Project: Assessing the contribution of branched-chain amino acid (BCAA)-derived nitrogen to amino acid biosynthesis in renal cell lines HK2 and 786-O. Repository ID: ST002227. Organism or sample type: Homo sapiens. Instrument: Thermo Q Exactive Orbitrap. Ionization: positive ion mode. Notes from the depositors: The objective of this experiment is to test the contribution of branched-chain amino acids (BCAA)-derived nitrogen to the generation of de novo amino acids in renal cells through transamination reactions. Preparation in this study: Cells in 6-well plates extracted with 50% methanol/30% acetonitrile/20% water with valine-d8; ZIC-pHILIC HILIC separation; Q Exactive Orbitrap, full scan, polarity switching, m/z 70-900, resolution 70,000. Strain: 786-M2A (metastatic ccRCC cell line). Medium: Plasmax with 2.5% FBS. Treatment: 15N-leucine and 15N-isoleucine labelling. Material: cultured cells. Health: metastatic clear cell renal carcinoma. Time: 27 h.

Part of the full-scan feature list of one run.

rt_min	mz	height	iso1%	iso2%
7.84	118.086	1.5e6	-	-
7.88	124.087	2.2e6	-	-
7.93	117.067	1.9e6	-	-
8.05	247.057	1.7e6	7	-
8.12	114.091	2.9e6	-	-
8.24	83.060	1.9e6	-	-
8.26	124.087	1.9e6	-	-
8.29	101.071	1.6e6	-	-
8.43	83.060	2.0e6	-	-
8.45	100.112	1.5e6	-	-
8.45	128.953	1.3e6	-	-
8.50	101.071	1.6e6	-	-
8.60	101.071	1.3e6	-	-
8.62	141.113	1.5e6	-	-
8.71	101.071	1.4e6	-	-
8.75	111.066	2.1e6	5	-
8.79	262.128	2.5e6	12	-
8.86	120.065	3.1e7	5	1
8.86	234.076	2.1e7	7	4
8.86	102.055	4.5e6	4	-
8.86	83.060	2.0e6	-	-
8.88	216.066	2.2e6	-	-
8.88	101.071	1.9e6	-	-
8.88	250.050	1.5e6	8	-
8.90	128.017	1.3e6	-	-
8.96	194.084	8.3e6	-	-
8.96	214.090	2.6e6	8	-
8.96	111.066	1.9e6	-	-
8.96	141.113	1.4e6	-	-
9.00	167.048	3.6e6	5	4
9.02	212.094	5.7e7	7	1
9.02	126.022	4.3e7	2	5
9.02	171.112	9.1e6	9	-
9.02	190.107	4.8e6	-	-
9.02	146.980	4.2e6	-	-
9.02	349.116	3.0e6	-	-
9.02	251.036	1.5e6	4	9
9.05	104.070	1.1e7	-	-
9.05	148.003	1.7e6	-	-
9.05	141.113	1.4e6	-	-
9.07	83.060	2.0e6	-	-
9.17	111.066	1.9e6	-	-
9.20	111.117	1.3e6	-	-
9.22	90.055	3.9e6	-	-
9.26	132.076	2.1e8	-	-
9.26	133.073	2.1e6	-	-
9.30	114.091	2.5e6	-	-
9.32	132.076	1.1e9	-	-
9.32	110.071	5.5e6	5	-
9.34	156.076	4.2e7	6	-
9.34	110.071	5.5e6	5	-
9.34	178.058	1.8e6	-	-
9.36	90.055	2.7e7	-	-
9.36	343.163	3.4e6	-	-
9.39	104.107	2.4e6	-	-
9.39	91.052	2.3e6	-	-
9.41	136.047	1.3e6	-	-
9.43	132.076	2.1e9	-	-
9.45	90.055	2.7e7	4	-
9.45	263.145	1.5e7	10	-
9.45	114.066	6.8e6	-	-
9.45	154.058	2.7e6	-	-
9.45	285.127	1.5e6	-	-
9.47	133.073	2.2e7	5	-
9.47	132.071	1.5e7	-	-
9.47	134.080	8.8e6	-	-
9.47	132.091	7.2e6	-	-
9.47	132.083	7.0e6	-	-
9.47	132.035	5.2e6	-	-
9.47	132.117	4.5e6	-	-
9.47	132.088	3.4e6	-	-
9.47	325.153	2.0e6	-	-
9.49	133.079	8.9e7	2	-
9.49	132.069	5.2e6	-	-
9.49	411.160	4.4e6	-	-
9.49	132.084	3.6e6	-	-
9.49	132.064	3.4e6	-	-
9.49	542.229	2.3e6	-	-
9.51	132.061	7.2e6	-	-
9.53	132.093	7.0e6	-	-
9.53	132.058	3.5e6	-	-
9.53	132.086	2.8e6	-	-
9.53	132.095	2.7e6	-	-
9.53	132.033	1.2e6	-	-
9.55	389.178	2.0e7	14	3
9.57	90.055	1.6e7	-	-
9.57	668.261	4.3e6	27	-
9.57	83.060	3.0e6	-	-
9.57	290.133	3.0e6	-	-
9.57	283.109	2.0e6	-	-
9.57	516.214	1.3e6	-	-
9.57	261.116	1.3e6	-	-
9.59	258.123	7.0e6	-	-
9.59	258.098	4.8e6	-	-
9.59	258.068	2.7e6	-	-
9.59	258.153	2.7e6	-	-
9.59	257.995	1.8e6	-	-
9.59	258.075	1.6e6	-	-
9.59	258.087	1.5e6	-	-
9.59	258.136	1.3e6	-	-
